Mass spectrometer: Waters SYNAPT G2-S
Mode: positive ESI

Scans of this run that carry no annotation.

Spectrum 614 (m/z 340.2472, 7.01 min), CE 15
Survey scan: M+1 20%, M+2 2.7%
107.086 90
119.084 56
131.839 58
133.102 79
137.131 52
142.079 60
143.085 94
144.102 64
145.100 82
159.118 69
171.114 50
181.102 61
185.129 69
197.135 53
219.268 52
227.142 54
239.182 62
340.248 100

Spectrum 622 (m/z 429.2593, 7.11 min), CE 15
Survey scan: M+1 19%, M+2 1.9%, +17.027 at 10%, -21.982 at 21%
121.106 40
130.073 18
143.083 28
149.097 20
159.113 17
171.081 18
192.875 17
193.124 19
210.117 56
210.123 27
211.119 23
220.053 20
243.175 17
280.174 19
335.237 26
340.278 20
376.440 20
429.256 100

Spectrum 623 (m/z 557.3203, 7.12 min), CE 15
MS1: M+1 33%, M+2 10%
115.053 9
122.028 10
131.056 8
157.049 10
184.932 8
184.989 10
308.915 9
324.821 7
335.228 8
359.237 20
381.207 8
412.896 15
422.433 11
484.257 8
490.255 11
499.276 8
541.298 8
557.324 100

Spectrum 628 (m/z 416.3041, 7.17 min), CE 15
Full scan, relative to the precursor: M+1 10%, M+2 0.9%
129.068 53
136.075 68
149.129 66
158.195 53
161.127 85
161.134 58
173.132 100
188.826 62
228.095 55
230.158 60
230.199 51
242.140 87
271.140 72
295.228 70
332.116 70
340.266 75
341.276 66
416.305 64

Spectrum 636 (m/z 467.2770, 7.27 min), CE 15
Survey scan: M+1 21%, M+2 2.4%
114.946 67
117.057 100
161.993 83
203.021 67
225.010 88
243.008 70
248.088 85
274.214 85
277.747 60
292.127 98
293.248 77
302.915 88
341.117 83
353.116 70
384.016 70
403.380 70
413.260 60
426.015 60

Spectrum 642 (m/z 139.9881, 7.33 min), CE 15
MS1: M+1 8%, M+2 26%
115.054 100

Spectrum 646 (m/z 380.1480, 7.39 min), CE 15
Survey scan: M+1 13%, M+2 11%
103.038 100
105.069 63
107.086 64
119.083 86
123.083 83
132.173 92
133.101 58
143.088 86
147.116 56
150.913 72
157.898 64
161.132 67
170.993 75
204.966 86
214.172 81
223.084 78
234.089 83
295.321 58

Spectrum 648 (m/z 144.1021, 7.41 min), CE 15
128.060 100

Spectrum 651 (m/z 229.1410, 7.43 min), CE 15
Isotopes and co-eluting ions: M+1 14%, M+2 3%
108.020 42
117.057 32
150.915 42
157.068 36
163.912 46
165.086 42
165.875 19
168.074 42
172.110 100
187.116 22
196.840 21

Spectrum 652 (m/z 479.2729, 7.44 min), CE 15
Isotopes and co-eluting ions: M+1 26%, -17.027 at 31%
123.055 79
191.179 75
205.943 44
304.229 58
312.189 50
331.207 56
349.031 58
359.191 53
359.851 50
394.402 43
413.113 67
415.218 56
424.940 43
438.291 100
438.299 69
439.302 60
445.300 44
459.562 44

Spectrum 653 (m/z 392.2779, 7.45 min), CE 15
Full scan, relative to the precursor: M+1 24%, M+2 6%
155.084 60
168.893 65
171.085 58
176.023 55
185.200 73
190.002 65
191.986 50
208.792 48
215.104 75
217.157 43
233.165 77
270.126 58
288.167 65
292.154 73
293.804 75
295.095 50
316.846 100
392.275 77

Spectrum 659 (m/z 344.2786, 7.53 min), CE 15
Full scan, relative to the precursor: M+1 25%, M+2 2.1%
131.085 80
153.972 70
167.077 83
184.072 80
186.089 53
205.135 67
211.134 63
229.125 80
233.120 83
241.240 100
250.178 90
255.114 53
257.081 47
260.882 50
275.154 50
302.077 87
304.948 83
328.243 90
